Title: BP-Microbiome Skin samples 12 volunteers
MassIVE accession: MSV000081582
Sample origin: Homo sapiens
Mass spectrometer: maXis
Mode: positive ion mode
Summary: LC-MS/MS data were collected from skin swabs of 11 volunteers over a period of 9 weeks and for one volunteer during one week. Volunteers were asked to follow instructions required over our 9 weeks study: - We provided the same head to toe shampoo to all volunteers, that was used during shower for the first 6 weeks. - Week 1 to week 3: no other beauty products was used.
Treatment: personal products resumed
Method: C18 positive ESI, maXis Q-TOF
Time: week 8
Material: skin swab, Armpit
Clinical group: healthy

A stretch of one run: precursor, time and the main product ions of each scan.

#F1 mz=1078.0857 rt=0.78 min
#,peak_mz,Abundance
1,1018.751,0.064
2,1007.841,0.110
3,994.776,0.120
4,993.059,0.082
5,983.575,0.086
6,935.752,0.060
7,933.011,0.076
8,912.240,0.105
9,868.849,0.126
10,858.560,0.063
11,852.258,0.085
12,649.720,0.100
13,243.823,0.096
14,197.874,0.132
15,159.090,0.079
16,158.085,0.102
17,157.084,1.000
18,130.859,0.059

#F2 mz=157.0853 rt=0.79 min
#,peak_mz,Abundance
1,157.083,1.000
2,130.981,0.200
3,129.978,0.162
4,126.941,0.088
5,115.963,0.188
6,114.964,0.141
7,102.972,0.141
8,84.937,0.153

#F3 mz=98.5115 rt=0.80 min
#,peak_mz,Abundance
1,98.512,1.000
2,87.505,0.456
3,87.005,0.552
4,79.816,0.216
5,79.015,0.536

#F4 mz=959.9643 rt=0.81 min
#,peak_mz,Abundance
1,959.966,1.000
2,957.986,0.193
3,947.909,0.150
4,897.809,0.169
5,891.755,0.275
6,837.155,0.203
7,832.445,0.338
8,804.031,0.372
9,803.958,0.319
10,792.814,0.319
11,786.836,0.198
12,757.336,0.261
13,620.683,0.275
14,558.007,0.174
15,540.948,0.145
16,386.465,0.198
17,269.125,0.159
18,175.985,0.261

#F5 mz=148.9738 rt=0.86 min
#,peak_mz,Abundance
1,132.003,0.597
2,130.039,0.194
3,130.009,0.839
4,114.040,1.000
5,88.932,0.339
6,86.022,0.613

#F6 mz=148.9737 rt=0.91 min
#,peak_mz,Abundance
1,132.977,0.672
2,131.072,0.269
3,113.960,0.567
4,105.037,1.000
5,104.923,0.925
6,102.050,0.701
7,86.900,0.090

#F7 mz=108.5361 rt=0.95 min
#,peak_mz,Abundance
1,104.797,0.032
2,103.703,0.172
3,100.169,0.129
4,99.014,0.376
5,98.844,0.081
6,98.674,0.102
7,98.511,1.000
8,97.517,0.355
9,95.628,0.108
10,95.249,0.135
11,93.344,0.167
12,89.504,0.409
13,87.005,0.360
14,82.303,0.118

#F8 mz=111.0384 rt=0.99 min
#,peak_mz,Abundance
1,111.042,0.413
2,99.966,0.116
3,99.014,1.000
4,97.030,0.496
5,96.008,0.934
6,88.023,0.455
7,87.005,0.537
8,79.017,0.579
9,77.995,0.446

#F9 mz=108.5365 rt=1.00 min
#,peak_mz,Abundance
1,99.511,0.404
2,98.511,1.000
3,97.517,0.345
4,96.009,0.110
5,90.947,0.353
6,88.368,0.044

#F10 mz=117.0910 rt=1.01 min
#,peak_mz,Abundance
1,117.091,1.000
2,114.045,0.605

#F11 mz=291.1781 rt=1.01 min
#,peak_mz,Abundance
1,284.704,0.029
2,272.160,0.075
3,246.975,0.048
4,235.087,0.077
5,161.057,0.088
6,159.090,0.066
7,158.081,0.111
8,158.022,0.055
9,157.809,0.034
10,157.083,1.000
11,154.073,0.102
12,142.018,0.098
13,107.083,0.068

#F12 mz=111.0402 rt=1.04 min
#,peak_mz,Abundance
1,111.041,0.410
2,109.031,0.353
3,100.032,0.423
4,99.013,1.000
5,97.029,0.314
6,96.007,0.417
7,91.025,0.090
8,88.096,0.122
9,87.003,0.474
10,74.975,0.410

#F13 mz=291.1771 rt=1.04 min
#,peak_mz,Abundance
1,274.918,0.073
2,250.990,0.073
3,207.882,0.094
4,200.016,0.115
5,187.026,0.128
6,175.998,0.103
7,175.092,0.103
8,159.117,0.125
9,158.082,0.117
10,157.084,1.000
11,101.058,0.123

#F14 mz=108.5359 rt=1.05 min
#,peak_mz,Abundance
1,98.678,0.096
2,98.511,1.000
3,97.517,0.276
4,89.958,0.209
5,89.508,0.167

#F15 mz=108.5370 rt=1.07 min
#,peak_mz,Abundance
1,98.510,1.000
2,96.011,0.408
3,87.011,0.144

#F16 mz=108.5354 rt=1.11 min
#,peak_mz,Abundance
1,99.084,0.333
2,98.511,1.000
3,97.517,0.254
4,87.007,0.556

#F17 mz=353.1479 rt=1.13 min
#,peak_mz,Abundance
1,330.860,0.165
2,325.157,0.184
3,307.144,0.489
4,293.009,0.211
5,289.037,0.214
6,238.068,0.195
7,237.066,1.000
8,229.022,0.162
9,220.053,0.162
10,219.054,0.981
11,209.063,0.455
12,192.059,0.199
13,191.059,0.312
14,173.046,0.147
15,171.030,0.165
16,170.171,0.143
17,115.111,0.169
18,101.098,0.222

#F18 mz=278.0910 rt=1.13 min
#,peak_mz,Abundance
1,262.108,0.368
2,261.243,0.412
3,261.133,0.237
4,251.082,0.333
5,237.073,0.562
6,235.112,0.474
7,233.138,0.281
8,224.996,0.281
9,219.055,0.579
10,210.066,0.377
11,205.245,0.167
12,205.086,0.342
13,205.006,0.474
14,191.085,0.281
15,191.061,0.667
16,163.029,0.211
17,149.019,1.000
18,135.086,0.386

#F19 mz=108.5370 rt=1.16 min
#,peak_mz,Abundance
1,98.969,0.055
2,98.511,1.000
3,97.629,0.033
4,97.514,0.590
5,95.692,0.033
6,76.585,0.366

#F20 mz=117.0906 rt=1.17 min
#,peak_mz,Abundance
1,114.045,0.707
2,99.954,0.754
3,98.069,1.000
4,75.043,0.954

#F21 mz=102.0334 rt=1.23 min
#,peak_mz,Abundance
1,99.531,1.000
2,97.033,0.416
3,88.529,0.435
4,88.024,0.541
5,79.132,0.106

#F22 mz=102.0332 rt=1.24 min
#,peak_mz,Abundance
1,97.025,0.911
2,88.022,1.000
3,79.018,0.322

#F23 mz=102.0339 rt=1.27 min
#,peak_mz,Abundance
1,99.527,0.154
2,90.525,0.392
3,90.419,0.301
4,88.023,1.000

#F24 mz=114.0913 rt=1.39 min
#,peak_mz,Abundance
1,114.094,1.000
2,96.958,0.431

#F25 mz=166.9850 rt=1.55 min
#,peak_mz,Abundance
1,166.984,0.587
2,151.095,0.636
3,151.009,0.372
4,149.956,0.529
5,149.088,0.182
6,148.976,1.000
7,140.085,0.149
8,139.983,0.438
9,130.968,0.397
10,125.013,0.364
11,116.965,0.636
12,109.065,0.405

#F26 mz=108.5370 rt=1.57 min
#,peak_mz,Abundance
1,104.948,0.244
2,98.512,1.000
3,97.515,0.785
4,96.005,0.354
5,95.148,0.273
6,87.000,0.140
7,82.544,0.035

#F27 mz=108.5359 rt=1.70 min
#,peak_mz,Abundance
1,98.512,1.000
2,98.016,0.307
3,96.011,0.102
4,90.953,0.086
5,86.504,0.201

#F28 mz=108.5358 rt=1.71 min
#,peak_mz,Abundance
1,98.512,1.000
2,89.508,0.105
3,87.004,0.171

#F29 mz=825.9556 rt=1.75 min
#,peak_mz,Abundance
1,825.966,1.000
2,822.017,0.682
3,807.762,0.271
4,779.821,0.341
5,775.486,0.403
6,751.930,0.527
7,720.892,0.295
8,695.920,0.388
9,612.839,0.295
10,594.766,0.364
11,583.922,0.473
12,561.912,0.302
13,557.895,0.388
14,556.811,0.357
15,380.982,0.271
16,337.894,0.349
17,263.890,0.341
18,262.887,0.264

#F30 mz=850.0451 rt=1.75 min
#,peak_mz,Abundance
1,850.043,1.000
2,808.044,0.723
3,808.018,0.487
4,808.001,0.428
5,790.963,0.370
6,790.220,0.386
7,745.284,0.454
8,735.423,0.395
9,716.134,0.479
10,682.118,0.529
11,676.972,0.428
12,667.299,0.655
13,563.949,0.361
14,547.827,0.361
15,493.950,0.386
16,317.932,0.361
17,148.087,0.462
18,134.043,0.386
